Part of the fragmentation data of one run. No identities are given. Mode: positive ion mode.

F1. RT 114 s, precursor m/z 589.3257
59.063 = 73; 327.205 = 38; 526.432 = 194
575.312 = 108; 575.414 = 999; 589.327 = 493

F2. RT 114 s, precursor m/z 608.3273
104.108 = 24; 463.216 = 27; 492.280 = 58
526.429 = 24; 548.304 = 74; 575.415 = 137
589.331 = 178; 591.331 = 51; 591.388 = 747
608.325 = 999

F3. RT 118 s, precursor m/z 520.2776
171.116 = 30; 313.120 = 192; 447.192 = 335
487.361 = 999; 503.256 = 838; 520.282 = 144

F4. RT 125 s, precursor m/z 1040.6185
510.355 = 642; 547.331 = 137; 553.248 = 122
589.327 = 99; 760.578 = 999; 1040.624 = 135

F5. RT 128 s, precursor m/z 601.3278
71.062 = 50; 531.273 = 158; 553.257 = 999
601.328 = 134

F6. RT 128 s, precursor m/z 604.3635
74.098 = 132; 531.274 = 161; 553.256 = 999
601.327 = 242; 604.363 = 572

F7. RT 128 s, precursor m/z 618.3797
88.113 = 207; 531.274 = 39; 553.257 = 116
601.323 = 31; 604.365 = 106; 616.413 = 8
618.379 = 999

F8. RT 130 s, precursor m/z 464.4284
88.113 = 105; 171.138 = 214; 177.113 = 48
239.149 = 729; 292.302 = 54; 421.352 = 583
428.375 = 111; 438.376 = 999; 446.295 = 47
459.192 = 43; 459.220 = 47; 459.308 = 430

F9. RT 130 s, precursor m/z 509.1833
159.084 = 34; 215.141 = 54; 223.052 = 152
241.062 = 55; 271.209 = 55; 279.113 = 127
321.030 = 414; 335.179 = 156; 377.092 = 871
421.356 = 42; 433.152 = 999; 436.164 = 47
438.375 = 55; 453.124 = 78; 476.304 = 36
489.222 = 380; 492.232 = 45; 509.183 = 669

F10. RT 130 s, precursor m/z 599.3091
119.085 = 48; 263.128 = 44; 321.031 = 50
377.093 = 113; 397.204 = 44; 433.154 = 115
489.217 = 51; 509.188 = 192; 531.273 = 271
576.327 = 999; 576.400 = 32; 599.312 = 65

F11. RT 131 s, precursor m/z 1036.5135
397.199 = 37; 459.280 = 220; 531.273 = 650
548.300 = 397; 576.326 = 76; 672.526 = 999
1036.510 = 297

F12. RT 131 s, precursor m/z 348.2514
57.075 = 61; 59.065 = 124; 71.091 = 109
79.053 = 57; 81.069 = 44; 95.083 = 63
97.098 = 32; 113.061 = 69; 127.108 = 73
176.990 = 86; 313.267 = 999

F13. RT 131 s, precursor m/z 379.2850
151.096 = 999; 333.301 = 308; 348.251 = 66
350.328 = 250; 379.281 = 91

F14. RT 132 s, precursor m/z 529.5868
184.072 = 163; 198.089 = 98; 399.308 = 999
524.370 = 661

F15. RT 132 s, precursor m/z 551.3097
119.086 = 398; 120.089 = 41; 133.065 = 130
135.081 = 35; 263.128 = 336; 307.120 = 41
313.206 = 63; 331.215 = 36; 397.202 = 129
411.182 = 75; 531.276 = 999; 534.288 = 206
548.299 = 88; 551.312 = 58

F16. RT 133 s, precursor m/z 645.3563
355.286 = 54; 531.276 = 211; 534.289 = 76
551.438 = 64; 573.347 = 48; 573.416 = 403
591.432 = 57; 633.365 = 139; 633.456 = 999

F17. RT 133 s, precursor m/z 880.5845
350.326 = 30; 531.273 = 389; 534.282 = 46
548.299 = 126; 551.431 = 38; 573.351 = 44
573.414 = 255; 591.422 = 31; 633.365 = 74
633.452 = 999; 880.591 = 63

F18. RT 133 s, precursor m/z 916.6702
386.399 = 999; 531.276 = 299; 548.301 = 88
573.417 = 119; 633.352 = 36; 633.452 = 368
695.505 = 38; 880.513 = 52; 880.607 = 48
916.661 = 124

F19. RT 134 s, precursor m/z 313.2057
91.055 = 111; 149.023 = 193; 205.085 = 35
274.274 = 34; 301.141 = 999; 301.212 = 791
313.207 = 88

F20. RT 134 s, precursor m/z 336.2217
149.024 = 84; 151.093 = 79; 205.087 = 45
274.269 = 41; 295.198 = 119; 301.141 = 999
301.210 = 809; 313.152 = 105; 313.204 = 619
313.269 = 48; 316.258 = 37; 331.213 = 422
333.209 = 76; 333.246 = 33; 333.275 = 59
336.220 = 58

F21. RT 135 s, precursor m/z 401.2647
211.050 = 31; 301.145 = 34; 301.212 = 79
313.205 = 104; 331.218 = 69; 355.282 = 557
373.221 = 66; 383.199 = 999; 383.332 = 240
401.265 = 797

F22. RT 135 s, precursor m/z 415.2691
119.085 = 213; 295.195 = 202; 301.211 = 44
313.205 = 999; 331.215 = 581; 355.216 = 261
355.280 = 301; 373.227 = 127; 373.259 = 50
383.198 = 643; 383.332 = 111; 401.264 = 933

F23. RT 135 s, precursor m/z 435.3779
59.063 = 59; 295.194 = 50; 313.204 = 999
327.220 = 36; 331.216 = 703; 355.213 = 79
355.229 = 32; 355.281 = 160; 373.231 = 166
383.201 = 276; 383.322 = 50; 383.341 = 34
401.215 = 31; 401.268 = 325; 401.309 = 55
415.213 = 86; 415.279 = 301; 435.374 = 106

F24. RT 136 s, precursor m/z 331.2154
91.054 = 51; 149.024 = 148; 150.028 = 108
193.102 = 32; 205.093 = 59; 206.086 = 45
220.123 = 328; 235.149 = 336; 237.161 = 45
251.141 = 38; 294.205 = 35; 311.183 = 32
311.256 = 999; 314.151 = 111; 314.274 = 30
331.211 = 614

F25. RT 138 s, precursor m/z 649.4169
371.227 = 113; 567.441 = 18; 584.472 = 568
589.393 = 33; 605.307 = 18; 605.401 = 581
649.423 = 999

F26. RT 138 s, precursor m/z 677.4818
371.226 = 33; 584.474 = 188; 605.404 = 224
649.424 = 999; 677.481 = 565

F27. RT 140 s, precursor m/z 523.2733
59.062 = 184; 184.073 = 6; 211.092 = 8
220.127 = 8; 223.149 = 7; 235.146 = 37
245.104 = 9; 327.206 = 10; 331.146 = 37
365.277 = 7; 381.310 = 8; 403.276 = 14
455.138 = 12; 463.216 = 9; 463.301 = 102
506.376 = 9; 521.658 = 11; 523.274 = 999

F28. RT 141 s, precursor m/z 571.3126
59.062 = 77; 215.128 = 53; 301.141 = 50
311.292 = 54; 312.301 = 66; 371.229 = 30
463.302 = 102; 513.267 = 138; 523.196 = 133
523.274 = 976; 523.329 = 999; 523.423 = 41
554.348 = 46; 571.318 = 617

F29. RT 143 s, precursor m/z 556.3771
133.086 = 63; 177.111 = 59; 327.201 = 457
523.422 = 101; 540.449 = 999

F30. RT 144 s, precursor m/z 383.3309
59.064 = 72; 81.072 = 56; 119.084 = 99
121.097 = 26; 123.113 = 20; 127.112 = 18
173.117 = 16; 173.127 = 16; 175.125 = 16
203.123 = 59; 231.153 = 38; 301.142 = 466
322.220 = 28; 340.221 = 58; 347.295 = 30
365.246 = 53; 365.271 = 53; 383.332 = 999

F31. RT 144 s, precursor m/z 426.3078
101.061 = 93; 301.141 = 398; 376.327 = 99
382.342 = 100; 383.329 = 999; 395.257 = 145
395.277 = 219; 409.270 = 154; 409.288 = 106
411.171 = 651; 411.240 = 104; 411.262 = 124
411.304 = 93; 412.170 = 93; 412.190 = 122
412.292 = 311; 412.312 = 133; 426.305 = 363

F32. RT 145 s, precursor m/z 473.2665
59.062 = 999; 203.129 = 130; 301.141 = 241
382.280 = 123; 383.253 = 116; 383.330 = 613
395.257 = 134; 395.273 = 134; 409.287 = 163
411.179 = 186; 412.176 = 174; 412.284 = 250
412.393 = 152; 426.273 = 230; 426.306 = 131
440.286 = 555; 440.319 = 250; 473.263 = 851

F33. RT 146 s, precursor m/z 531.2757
119.085 = 840; 133.064 = 204; 184.072 = 198
185.075 = 51; 235.148 = 48; 263.126 = 73
307.118 = 57; 397.200 = 105; 411.177 = 59
482.324 = 47; 492.342 = 377; 507.362 = 71
525.213 = 34; 525.374 = 999; 531.275 = 945

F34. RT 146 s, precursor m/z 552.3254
88.114 = 35; 397.196 = 34; 492.346 = 56
525.374 = 194; 531.273 = 367; 545.402 = 999
552.328 = 86

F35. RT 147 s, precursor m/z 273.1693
59.060 = 30; 127.084 = 32; 149.023 = 562
163.075 = 74; 239.130 = 70; 256.176 = 41
256.263 = 999; 273.166 = 438

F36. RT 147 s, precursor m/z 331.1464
91.057 = 82; 149.023 = 999; 150.026 = 97
205.085 = 246; 220.122 = 315; 223.148 = 57
235.149 = 423; 237.162 = 117; 256.201 = 51
256.264 = 732; 263.236 = 69; 273.166 = 392
299.258 = 154; 312.324 = 75; 313.145 = 375
313.273 = 266; 314.138 = 107; 331.144 = 154

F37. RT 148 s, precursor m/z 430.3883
149.022 = 658; 167.038 = 84; 220.125 = 105
235.146 = 75; 251.052 = 89; 299.161 = 81
311.291 = 610; 331.141 = 108; 331.206 = 188
339.222 = 285; 381.304 = 178; 381.324 = 110
391.279 = 255; 391.322 = 176; 399.244 = 254
399.303 = 376; 413.174 = 81; 430.388 = 999

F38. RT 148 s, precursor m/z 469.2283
59.063 = 145; 149.020 = 161; 273.167 = 78
299.166 = 92; 311.293 = 935; 313.150 = 104
313.275 = 81; 331.212 = 122; 339.223 = 156
381.309 = 163; 391.288 = 191; 391.324 = 147
399.259 = 104; 399.289 = 110; 399.324 = 86
413.182 = 77; 430.387 = 999; 469.224 = 160

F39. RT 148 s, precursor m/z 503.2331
149.025 = 145; 311.295 = 770; 321.034 = 110
339.227 = 103; 363.320 = 142; 377.090 = 275
381.234 = 120; 381.321 = 97; 391.287 = 128
391.321 = 134; 399.249 = 158; 399.315 = 228
430.309 = 105; 430.391 = 999; 433.167 = 151
469.272 = 92; 469.313 = 174; 469.415 = 95

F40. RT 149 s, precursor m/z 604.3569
203.143 = 33; 219.174 = 999; 583.385 = 421

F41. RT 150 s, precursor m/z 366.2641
88.113 = 999; 149.022 = 132; 301.140 = 837
337.215 = 42; 337.293 = 58; 366.266 = 90

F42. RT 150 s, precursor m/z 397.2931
119.085 = 141; 133.065 = 32; 149.023 = 50
279.091 = 41; 301.142 = 683; 337.209 = 58
337.261 = 23; 337.289 = 38; 366.195 = 26
366.236 = 23; 366.265 = 116; 366.347 = 42
397.291 = 999

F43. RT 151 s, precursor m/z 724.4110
88.113 = 188; 659.289 = 23; 695.359 = 615
724.410 = 999

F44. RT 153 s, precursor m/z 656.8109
283.176 = 161; 413.324 = 76; 457.352 = 804
479.393 = 152; 496.422 = 367; 525.185 = 54
526.182 = 30; 527.186 = 56; 528.188 = 33
581.243 = 298; 582.249 = 81; 583.250 = 252
584.250 = 217; 637.306 = 999; 638.311 = 180
639.311 = 609; 640.315 = 838; 654.335 = 145

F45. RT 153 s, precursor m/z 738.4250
102.091 = 44; 102.128 = 249; 457.348 = 124
496.425 = 54; 525.181 = 64; 581.242 = 270
582.245 = 56; 583.247 = 150; 584.251 = 155
637.310 = 682; 638.311 = 71; 639.311 = 252
640.319 = 358; 654.338 = 50; 657.342 = 49
659.290 = 710; 660.299 = 105; 738.420 = 999

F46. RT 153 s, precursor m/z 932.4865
581.243 = 184; 583.248 = 32; 584.256 = 34
637.306 = 999; 639.314 = 70; 640.312 = 80
654.331 = 503; 659.291 = 197; 660.294 = 39
738.419 = 590; 932.489 = 78

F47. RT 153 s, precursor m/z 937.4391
219.174 = 34; 301.141 = 292; 581.240 = 153
583.384 = 55; 584.389 = 35; 637.309 = 999
638.314 = 54; 654.333 = 424; 659.288 = 618
738.420 = 261; 932.498 = 72; 937.443 = 654

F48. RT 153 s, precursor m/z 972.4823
581.243 = 115; 637.305 = 999; 638.312 = 247
654.333 = 449; 655.339 = 83; 659.292 = 71
937.443 = 64; 972.481 = 160

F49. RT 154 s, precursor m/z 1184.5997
397.202 = 51; 531.275 = 999; 532.278 = 33
548.301 = 204; 581.245 = 118; 637.308 = 597
638.313 = 113; 654.336 = 58; 972.486 = 51
972.983 = 36; 1184.604 = 579

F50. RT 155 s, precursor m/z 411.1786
133.064 = 81; 133.085 = 57; 151.097 = 33
177.111 = 54; 195.122 = 957; 328.225 = 41
391.341 = 999; 408.370 = 618; 411.173 = 306

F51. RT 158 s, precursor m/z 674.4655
184.076 = 46; 267.122 = 163; 323.185 = 218
353.199 = 62; 353.268 = 882; 353.339 = 113
415.176 = 132; 433.184 = 140; 471.234 = 109
489.248 = 204; 527.304 = 200; 545.309 = 357
583.366 = 47; 601.378 = 144; 637.301 = 115
639.426 = 66; 657.450 = 134; 674.462 = 999

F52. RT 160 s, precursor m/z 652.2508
337.024 = 189; 393.087 = 178; 469.117 = 129
525.182 = 478; 581.245 = 999; 635.287 = 71
637.306 = 545

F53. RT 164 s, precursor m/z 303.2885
282.283 = 44; 301.142 = 999

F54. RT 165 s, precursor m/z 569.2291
301.140 = 32; 302.146 = 22; 325.272 = 125
327.220 = 54; 345.232 = 25; 369.237 = 19
369.298 = 451; 569.231 = 999

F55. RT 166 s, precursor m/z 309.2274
59.051 = 60; 59.062 = 37; 123.078 = 49
149.023 = 999

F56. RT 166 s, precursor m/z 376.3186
133.063 = 168; 133.072 = 208; 149.023 = 162
151.096 = 725; 241.125 = 148; 279.089 = 259
327.218 = 240; 337.209 = 175; 337.284 = 272
341.306 = 319; 347.314 = 999; 364.301 = 223
364.345 = 416; 364.367 = 152; 366.140 = 183
366.264 = 866; 366.328 = 158; 376.316 = 423

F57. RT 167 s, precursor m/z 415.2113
119.086 = 319; 135.079 = 98; 151.096 = 74
157.097 = 71; 301.142 = 431; 337.217 = 161
337.289 = 64; 341.304 = 57; 347.312 = 249
359.309 = 95; 364.341 = 157; 366.261 = 258
376.324 = 240; 383.233 = 69; 383.262 = 86
383.287 = 84; 383.332 = 999; 415.211 = 206

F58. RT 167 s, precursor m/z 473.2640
59.063 = 436; 119.085 = 103; 135.081 = 54
279.094 = 65; 301.140 = 312; 301.150 = 123
341.312 = 134; 347.320 = 275; 364.336 = 91
366.261 = 223; 376.318 = 222; 383.245 = 139
383.330 = 999; 415.199 = 201; 415.224 = 239
415.281 = 205; 415.361 = 129; 473.269 = 374

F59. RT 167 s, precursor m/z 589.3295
59.063 = 364; 419.187 = 25; 531.276 = 36
538.387 = 52; 553.258 = 500; 576.332 = 29
589.328 = 999

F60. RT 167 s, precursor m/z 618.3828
88.113 = 156; 531.275 = 37; 553.256 = 322
589.330 = 999; 618.375 = 218

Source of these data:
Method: QTOF positive mode
Run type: pooled QC
Dataset: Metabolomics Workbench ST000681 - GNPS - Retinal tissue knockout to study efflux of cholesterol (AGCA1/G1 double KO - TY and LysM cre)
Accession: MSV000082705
